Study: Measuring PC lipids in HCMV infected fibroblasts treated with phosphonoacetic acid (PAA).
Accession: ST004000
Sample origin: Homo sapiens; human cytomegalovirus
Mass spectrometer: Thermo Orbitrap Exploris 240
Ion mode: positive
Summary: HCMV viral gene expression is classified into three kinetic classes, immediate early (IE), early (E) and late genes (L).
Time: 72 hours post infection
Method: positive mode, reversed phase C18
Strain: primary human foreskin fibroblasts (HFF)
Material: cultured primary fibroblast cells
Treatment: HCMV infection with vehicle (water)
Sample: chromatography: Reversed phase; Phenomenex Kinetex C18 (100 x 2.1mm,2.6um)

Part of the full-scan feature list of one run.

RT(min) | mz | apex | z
7.08 | 575.5024 | 9.2e5 | -
7.08 | 739.5718 | 6.5e5 | -
7.08 | 759.2231 | 5.8e5 | -
7.10 | 394.3466 | 8.3e5 | -
7.12 | 714.5426 | 5.7e5 | -
7.13 | 778.5969 | 5.5e5 | -
7.15 | 1514.1148 | 8.3e5 | -
7.18 | 803.6098 | 8.1e5 | -
7.20 | 1541.1342 | 8.0e5 | -
7.20 | 842.6266 | 8.0e5 | 1
7.20 | 865.5295 | 3.0e5 | -
7.23 | 1518.1384 | 7.0e5 | -
7.23 | 820.5249 | 6.3e5 | -
7.23 | 804.4940 | 4.6e5 | -
7.23 | 940.5268 | 4.1e5 | -
7.23 | 1548.1035 | 3.9e5 | -
7.23 | 826.5997 | 3.5e5 | -
7.23 | 310.2311 | 3.0e5 | -
7.24 | 762.5808 | 8.3e5 | -
7.24 | 1540.1299 | 7.0e5 | -
7.24 | 1524.1008 | 6.7e5 | -
7.24 | 696.4942 | 5.5e5 | -
7.24 | 1546.0864 | 5.2e5 | -
7.24 | 1556.0870 | 4.6e5 | -
7.24 | 848.5391 | 4.3e5 | -
7.26 | 834.5240 | 8.4e5 | 1
7.26 | 466.3797 | 5.8e5 | -
7.26 | 719.6054 | 4.6e5 | -
7.28 | 526.2926 | 7.5e5 | -
7.28 | 828.5148 | 4.1e5 | -
7.29 | 1106.7558 | 7.0e5 | -
7.29 | 891.6800 | 5.9e5 | -
7.29 | 877.6633 | 3.8e5 | -
7.29 | 966.5417 | 2.8e5 | -
7.31 | 285.2981 | 5.5e5 | -
7.31 | 1128.7378 | 4.8e5 | 1
7.31 | 237.1637 | 4.5e5 | -
7.31 | 868.6418 | 3.7e5 | -
7.31 | 606.5538 | 3.2e5 | -
7.32 | 371.3155 | 7.1e5 | -
7.32 | 904.5267 | 5.9e5 | -
7.32 | 752.5199 | 5.4e5 | -
7.32 | 863.6494 | 5.1e5 | -
7.32 | 821.5966 | 4.5e5 | -
7.32 | 642.5667 | 3.3e5 | -
7.32 | 361.2735 | 2.6e5 | -
7.34 | 254.2841 | 6.2e5 | -
7.34 | 862.5573 | 4.5e5 | -
7.34 | 339.3451 | 3.7e5 | -
7.34 | 261.1487 | 3.0e5 | -
7.36 | 452.3641 | 5.6e5 | -
7.36 | 558.4726 | 5.2e5 | -
7.36 | 942.5419 | 5.1e5 | -
7.36 | 826.5586 | 3.4e5 | -
7.37 | 280.1623 | 4.3e5 | -
7.37 | 495.4137 | 2.3e5 | -
7.39 | 212.2009 | 4.7e5 | -
7.39 | 200.2009 | 4.4e5 | -
7.40 | 825.6477 | 8.5e5 | -
7.40 | 768.4913 | 7.4e5 | -
7.40 | 811.6327 | 6.0e5 | -
7.40 | 762.4821 | 5.5e5 | -
7.42 | 822.5403 | 7.4e5 | -
7.42 | 685.4351 | 7.1e5 | -
7.42 | 816.6067 | 6.7e5 | -
7.42 | 1155.7576 | 6.2e5 | -
7.45 | 1070.7579 | 9.0e5 | 1
7.45 | 577.5184 | 7.4e5 | -
7.45 | 820.5844 | 4.3e5 | -
7.47 | 740.5554 | 9.2e5 | -
7.47 | 1509.1027 | 7.6e5 | -
7.47 | 731.5811 | 4.7e5 | -
7.53 | 704.5578 | 8.8e5 | -
7.54 | 783.6366 | 8.0e5 | -
7.56 | 1490.1063 | 8.6e5 | -
7.62 | 676.5279 | 8.9e5 | -
7.62 | 798.0933 | 8.0e5 | -
7.62 | 796.0773 | 7.5e5 | -
7.66 | 1594.1747 | 6.9e5 | -
7.66 | 919.5455 | 5.7e5 | -
7.66 | 667.6900 | 5.4e5 | -
7.67 | 754.5361 | 9.2e5 | -
7.67 | 812.5444 | 8.3e5 | -
7.69 | 809.6524 | 8.4e5 | -
7.69 | 530.3239 | 7.1e5 | -
7.69 | 807.5705 | 4.7e5 | -
7.69 | 838.5595 | 3.3e5 | -
7.70 | 770.5085 | 4.9e5 | -
7.72 | 1510.1180 | 7.3e5 | 1
7.72 | 1486.1191 | 6.5e5 | -
7.74 | 803.6639 | 9.1e5 | -
7.74 | 833.5867 | 8.9e5 | -
7.74 | 1172.7423 | 8.8e5 | -
7.74 | 746.5073 | 6.7e5 | -
7.74 | 740.4991 | 5.1e5 | -
7.74 | 861.6200 | 5.0e5 | -
7.74 | 778.6182 | 5.0e5 | -
7.74 | 724.6924 | 5.0e5 | -
7.75 | 797.6521 | 8.4e5 | 1
7.75 | 756.6344 | 6.9e5 | -
